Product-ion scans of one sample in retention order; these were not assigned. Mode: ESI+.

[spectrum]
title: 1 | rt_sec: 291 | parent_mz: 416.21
#MZ	rel_int
119.0857	100
120.0890	61
149.0596	35
150.0630	26
105.0337	12
284.0288	11
283.0246	7
240.0034	6
106.0372	6
266.0185	5
238.9997	5

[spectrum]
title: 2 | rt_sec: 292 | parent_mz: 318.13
#MZ	rel_int
150.0629	100
151.0650	70
149.0596	69
152.0674	45
105.0338	21
106.0371	21
107.0391	7
108.0414	4

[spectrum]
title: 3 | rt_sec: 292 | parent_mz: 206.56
#MZ	rel_int
105.0338	100
197.0119	60
179.0012	13
106.0370	4

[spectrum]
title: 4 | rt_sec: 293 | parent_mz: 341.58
#MZ	rel_int
105.0338	100
149.0596	82
283.0258	26
238.9997	17
265.0153	16
212.9842	8
150.9839	8
220.9892	7

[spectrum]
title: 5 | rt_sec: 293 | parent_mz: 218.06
#MZ	rel_int
105.0338	100
197.0119	49
215.0224	17
179.0013	11
106.0371	3

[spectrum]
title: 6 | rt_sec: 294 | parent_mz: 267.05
#MZ	rel_int
197.0120	100
215.0223	36
179.0012	22
267.0534	13
105.0338	13
225.1845	7
214.9852	6
249.1848	5
153.9922	4
226.9849	4
123.0802	3

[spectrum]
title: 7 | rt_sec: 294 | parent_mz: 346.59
#MZ	rel_int
149.0596	100
105.0338	42
163.0751	18
247.0080	7
150.0630	5
291.0338	5
273.0233	4
106.0372	3

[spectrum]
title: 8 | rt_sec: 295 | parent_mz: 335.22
#MZ	rel_int
335.2189	100
105.0338	86
149.0596	84
150.0631	40
106.0372	18
197.0119	18
151.0651	17
267.0535	14
152.0677	11
215.0226	7
195.0986	5
268.0564	5
246.2294	5
317.2094	5
191.1064	4
198.0156	4
285.0647	4
109.1015	4
179.0015	4
264.2406	4

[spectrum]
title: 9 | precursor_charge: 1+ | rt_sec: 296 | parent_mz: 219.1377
#MZ	rel_int
187.1165	100
178.1112	81
196.1219	54
169.1060	35
124.0464	20
182.1246	17
173.1191	16
213.0794	11
115.0412	11
199.0642	9
133.0516	9
131.0540	9
105.0338	9
172.1109	8
217.0743	8
159.1035	8
163.1059	7
205.1274	7
133.0695	7
160.1003	7
203.0587	6
164.1134	6
142.0749	5
109.1014	5
122.0490	5
185.0486	5
106.0369	5
121.1013	4
191.1300	4
189.0434	4
138.0620	4
171.0327	4
168.1089	4
197.0124	4
155.1077	3
110.0490	3

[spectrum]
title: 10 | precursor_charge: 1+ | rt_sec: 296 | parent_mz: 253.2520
#MZ	rel_int
109.1014	100
141.1272	79
155.1428	79
123.1168	72
217.1945	55
137.1322	44
111.1170	34
133.1013	32
179.1066	26
235.2056	25
119.0857	24
147.1171	23
161.1319	23
253.2548	22
107.0859	22
135.1169	22
121.1011	19
235.2416	18
137.0960	17
193.1945	16
105.0702	14
165.0907	13
151.1477	12
123.0443	12
235.1682	12
207.1747	7
109.0652	7
153.1274	6
113.0960	6
151.1118	6
165.1275	5
123.0804	5
113.0599	5
169.1585	5
191.1789	5
197.1166	5

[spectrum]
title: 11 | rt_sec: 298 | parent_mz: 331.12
#MZ	rel_int
149.0596	100
165.0545	89
121.0285	42
105.0338	29

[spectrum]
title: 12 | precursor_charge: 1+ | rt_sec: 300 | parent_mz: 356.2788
#MZ	rel_int
296.2579	100
154.1226	72
172.1331	71
356.2791	69
128.1434	48
169.1222	43
279.2319	39
196.1331	35
261.2213	30
109.1014	30
338.2698	26
278.2479	25
135.1165	20
127.1118	19
137.0958	19
140.1070	16
292.2352	15
123.1169	15
183.1375	15
251.2350	14
320.2583	13
170.1537	13
153.1274	12
121.1012	11
107.0857	11
119.0856	9
314.2684	8
169.1591	8
264.2322	5
141.1271	4
236.0858	4
125.0962	4
214.1429	4
147.1163	4
233.2256	4
155.1426	4

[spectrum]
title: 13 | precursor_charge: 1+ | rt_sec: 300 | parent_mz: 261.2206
#MZ	rel_int
261.2208	100
243.2104	55
135.1168	47
121.1013	43
107.0858	43
149.1325	31
163.1479	26
149.0232	21
147.1169	20
131.0855	19
145.1010	18
133.1013	17
119.0854	17
159.1167	14
173.1324	14
109.1015	13
203.1066	12
187.1486	12
161.1318	12
105.0700	12
175.1476	9
117.0698	8
177.1633	7
199.1695	6
123.1170	6
149.0954	6
201.1637	3
111.0806	3
233.2261	3
163.1107	3
151.1469	2
109.0648	2
137.1324	2
228.7738	2
151.1119	2
113.0952	2

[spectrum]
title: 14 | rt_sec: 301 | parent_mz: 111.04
#MZ	rel_int
101.8520	100
108.0378	95

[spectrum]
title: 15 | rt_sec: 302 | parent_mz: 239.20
#MZ	rel_int
203.1793	100
109.1014	89
123.1169	52
221.1898	47
133.1011	44
147.1166	40
196.1218	37
121.1013	34
137.1323	32
187.1163	28
107.0857	25
119.0859	25
193.1948	25
105.0338	24
111.1170	24
137.0961	22
178.1110	21
211.2054	18
161.1320	17
105.0702	15
135.1169	13
151.1122	12
179.1792	11
149.1323	11
165.1273	10
175.1477	9
186.1088	9
177.1636	9
205.1270	8
163.0750	8
123.0804	7
195.1145	7
125.0961	7
163.1480	6
109.0649	6
169.1055	6

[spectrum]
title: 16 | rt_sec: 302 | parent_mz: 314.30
#MZ	rel_int
296.2943	100
268.2995	25
266.2838	23
149.0597	20
278.2838	16
109.1012	6
105.0337	5
278.2194	4
296.2286	4
121.1014	3

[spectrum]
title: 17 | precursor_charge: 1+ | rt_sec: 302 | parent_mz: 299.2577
#MZ	rel_int
109.1014	100
141.1272	84
155.1429	78
123.1170	69
245.2260	52
133.1011	46
107.0857	37
111.1171	37
161.1321	35
147.1168	32
137.1323	32
119.0857	29
121.1013	28
263.2368	26
253.2522	23
163.1479	22
135.1171	20
175.1481	20
149.1324	20
137.0962	19
151.1117	17
111.0807	17
151.1480	14
105.0703	14
235.2413	14
179.1795	13
165.1272	13
189.1639	12
179.1429	11
165.1639	9
125.1327	8
193.1586	8
167.1429	7
125.0963	7
281.2458	7
169.1589	7

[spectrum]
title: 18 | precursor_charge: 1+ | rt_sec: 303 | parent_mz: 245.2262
#MZ	rel_int
245.2260	100
133.1012	41
161.1323	31
147.1166	30
119.0856	28
175.1480	24
105.0701	19
121.1014	17
163.1477	16
189.1635	15
109.1014	14
135.1168	13
149.1325	13
107.0856	10
203.1796	7
123.1169	7
125.0955	5
137.1323	5
151.1478	4
217.1950	4
189.1118	1
177.1631	1

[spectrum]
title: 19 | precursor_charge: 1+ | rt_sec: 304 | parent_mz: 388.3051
#MZ	rel_int
388.3075	100
261.2209	98
149.1323	48
243.2102	48
163.1481	45
121.1012	40
135.1168	40
340.2835	36
107.0856	33
173.1323	27
109.1016	26
123.1169	25
131.0854	23
159.1170	21
161.1324	21
172.9421	20
342.1321	19
102.0553	18
105.0702	17
118.0502	17
177.1635	16
147.1169	16
187.1479	15
119.0857	15
145.1012	14
190.9532	14
322.2732	12
233.2266	12
358.2940	12
137.1324	11
133.1012	11
108.0447	11
335.2582	10
149.0596	6
114.0552	5
111.0809	5

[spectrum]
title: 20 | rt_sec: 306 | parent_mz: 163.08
#MZ	rel_int
139.9820	100
119.0493	96
105.0338	52
116.9663	27
145.0646	4

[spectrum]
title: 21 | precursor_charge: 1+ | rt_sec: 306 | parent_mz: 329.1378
#MZ	rel_int
163.0752	100
149.0596	74
119.0493	34
105.0338	13

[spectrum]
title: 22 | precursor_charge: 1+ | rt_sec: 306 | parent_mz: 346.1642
#MZ	rel_int
163.0752	100
149.0596	70
119.0493	23
105.0338	8

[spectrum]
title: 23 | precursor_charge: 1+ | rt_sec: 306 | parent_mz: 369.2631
#MZ	rel_int
179.1429	100
135.1167	39
121.1013	30
277.2157	26
107.0858	24
161.1322	19
149.1323	17
151.1116	15
133.1012	14
119.0856	13
369.2610	12
147.1166	12
105.0702	11
109.1015	10
113.0964	7
159.1166	7
175.1478	7
163.1118	7
259.2056	6
351.2526	6
163.1481	5
145.1010	5
351.3039	5
171.1164	5
221.1530	4
117.0700	4
173.1322	4
107.0494	4
137.0960	4
131.0856	4
241.1953	4
189.1273	4
235.1696	4
125.0960	4
187.1480	4
185.1322	3

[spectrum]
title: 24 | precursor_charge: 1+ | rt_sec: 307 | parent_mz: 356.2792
#MZ	rel_int
142.1590	100
296.2580	74
356.2791	29
184.1694	23
261.2209	19
278.2473	17
338.2687	16
320.2590	8
135.1167	8
121.1013	7
233.2260	6
109.1015	6
279.2321	6
167.1425	6
314.2691	6
107.0859	5
128.1432	5
149.1326	4
172.1331	4
243.2102	3
140.1067	3

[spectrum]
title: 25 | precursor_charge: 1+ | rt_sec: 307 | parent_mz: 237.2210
#MZ	rel_int
219.2106	100
237.2210	89
135.1167	66
121.1014	54
149.1324	50
109.1014	46
163.1480	37
123.1170	35
107.0859	27
137.1324	25
109.0650	18
111.1170	16
177.1634	14
111.0807	13
151.1481	8
125.0961	8
139.1117	7
153.1274	6
191.1795	5
125.1324	5
113.0963	5

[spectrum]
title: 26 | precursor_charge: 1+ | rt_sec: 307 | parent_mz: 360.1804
#MZ	rel_int
149.0597	100
177.0909	67
105.0338	15
163.0751	9
279.2314	4
307.2266	3

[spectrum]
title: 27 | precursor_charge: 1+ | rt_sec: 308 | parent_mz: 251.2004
#MZ	rel_int
141.0909	100
109.1015	74
251.1998	51
135.1168	45
137.0958	41
121.1012	36
107.0857	34
151.1120	34
233.1894	33
111.0810	25
133.1011	25
123.1169	24
127.1118	23
119.0857	21
191.1796	21
149.1323	19
155.1064	17
195.1148	14
215.1793	14
145.1011	14
205.1943	13
153.1273	13
159.1165	8
131.0856	8
147.1170	8
113.0965	7
105.0701	7
125.0963	6
141.1274	6
149.0964	6
139.1114	6
163.1115	6
173.1336	6
233.1542	5
165.1275	5
177.1268	5

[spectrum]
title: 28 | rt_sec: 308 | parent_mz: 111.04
#MZ	rel_int
111.0807	100
111.0444	36
111.0921	26
111.0558	7

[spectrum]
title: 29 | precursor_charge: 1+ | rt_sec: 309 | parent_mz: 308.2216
#MZ	rel_int
192.1382	100
290.2111	65
164.1069	42
125.0963	13
262.2161	13
107.0858	12
135.0806	7
153.0912	6
138.1277	6
189.1121	5
308.2246	4
109.1015	4
171.1011	3

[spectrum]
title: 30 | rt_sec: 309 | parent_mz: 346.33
#MZ	rel_int
163.0752	100
149.0596	71
119.0492	27
310.3099	9
105.0338	7
328.3204	6
346.3305	3

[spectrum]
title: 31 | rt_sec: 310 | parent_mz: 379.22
#MZ	rel_int
175.0153	100
193.0259	34
249.0883	22

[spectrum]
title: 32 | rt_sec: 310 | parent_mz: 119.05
#MZ	rel_int
119.0493	100
109.0650	41
107.0496	2
117.0704	2
106.0414	2

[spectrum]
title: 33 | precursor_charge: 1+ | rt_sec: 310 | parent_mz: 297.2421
#MZ	rel_int
261.2213	100
121.1012	97
279.2318	89
109.1013	83
135.1167	80
155.1429	75
107.0858	73
123.1169	67
137.1322	51
149.0960	45
149.1324	42
243.2101	41
141.1275	33
125.0960	26
131.0853	25
111.0805	23
135.0804	23
145.1011	23
173.1323	22
153.1273	22
119.0856	22
159.1167	21
233.2265	21
133.1010	20
163.1475	19
147.1168	19
163.1113	19
105.0701	18
181.1582	18
151.1479	16
139.1117	16
137.0959	15
161.1320	15
187.1483	14
109.0650	14
127.1120	8

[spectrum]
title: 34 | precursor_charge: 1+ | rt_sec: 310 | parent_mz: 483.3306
#MZ	rel_int
429.2995	100
123.0805	80
447.3095	58
401.3048	55
419.3148	45
189.1119	38
125.0961	31
465.3203	22
411.2888	20
383.2941	20
287.1996	18
307.2264	11
291.2304	11
171.1012	11
293.2097	10
163.0750	10
153.0910	9
277.2161	8
319.2274	8
107.0860	7
135.0803	7
259.2060	6
109.1015	6
275.1997	5
303.1960	4
393.2790	4
133.1012	4

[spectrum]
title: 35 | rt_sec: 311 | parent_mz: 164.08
#MZ	rel_int
164.0786	100
106.0371	99
105.0338	48
140.9819	24
120.0526	18
113.9638	10
139.9821	8
117.9662	5
116.9661	5
119.0493	4

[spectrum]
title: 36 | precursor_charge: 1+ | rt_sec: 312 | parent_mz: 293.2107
#MZ	rel_int
293.2105	100
275.2000	49
125.0961	28
247.2052	27
151.1115	26
149.0960	25
163.1116	21
107.0858	20
133.1011	18
177.1275	17
121.1014	17
109.1015	16
137.0960	16
179.1428	16
105.0701	16
119.0856	15
135.1166	15
165.1274	15
123.0803	13
109.0650	13
223.1327	13
145.1011	12
159.1168	12
219.1743	12
131.0854	11
135.0804	11
147.1168	9
257.1893	9
229.1946	8
107.0493	8
149.1324	8
173.1315	8
123.1170	7
111.0442	7
191.1424	6
187.1109	6

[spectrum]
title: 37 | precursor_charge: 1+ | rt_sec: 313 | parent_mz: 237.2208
#MZ	rel_int
219.2105	100
237.2210	88
135.1167	71
121.1013	62
149.1323	55
109.1014	41
123.1169	34
163.1479	34
107.0859	32
137.1324	21
111.1172	17
177.1639	14
111.0807	13
125.0961	9
139.1117	7
191.1803	4
151.1481	3
127.1118	3
113.0963	3

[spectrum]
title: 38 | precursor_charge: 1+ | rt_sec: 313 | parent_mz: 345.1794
#MZ	rel_int
345.1795	100
289.1170	38
215.0441	10
233.0546	7

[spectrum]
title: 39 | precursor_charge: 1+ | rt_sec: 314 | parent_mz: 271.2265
#MZ	rel_int
217.1948	100
109.1014	64
133.1011	59
147.1167	50
161.1324	49
135.1168	48
121.1013	46
123.1168	39
119.0856	36
107.0857	30
111.1171	30
235.2054	29
137.1323	24
193.1951	23
137.0958	23
175.1481	22
151.1115	21
105.0700	19
149.1324	17
123.0806	16
151.1481	15
165.1275	14
191.1796	13
179.1423	9
125.0961	9
139.1115	8
189.1630	7
125.1326	7
153.1274	7
113.0963	7
177.1632	7
111.0805	6
207.2100	6
127.0752	6
163.1479	5
109.0648	4

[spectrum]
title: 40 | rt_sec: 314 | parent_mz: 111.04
#MZ	rel_int
106.0151	100
102.9567	80

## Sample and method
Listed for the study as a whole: Homo sapiens, Felis catus
Acquired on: qExactive
Preparation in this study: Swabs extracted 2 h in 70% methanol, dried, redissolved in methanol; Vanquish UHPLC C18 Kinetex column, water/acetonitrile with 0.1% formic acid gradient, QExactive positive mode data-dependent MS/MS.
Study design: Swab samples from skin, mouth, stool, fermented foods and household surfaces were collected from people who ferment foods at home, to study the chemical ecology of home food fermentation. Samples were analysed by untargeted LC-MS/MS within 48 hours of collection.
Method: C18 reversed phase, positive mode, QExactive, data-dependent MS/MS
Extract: 70% methanol swab extract
Title: Fermentation Festival Samples GNPS
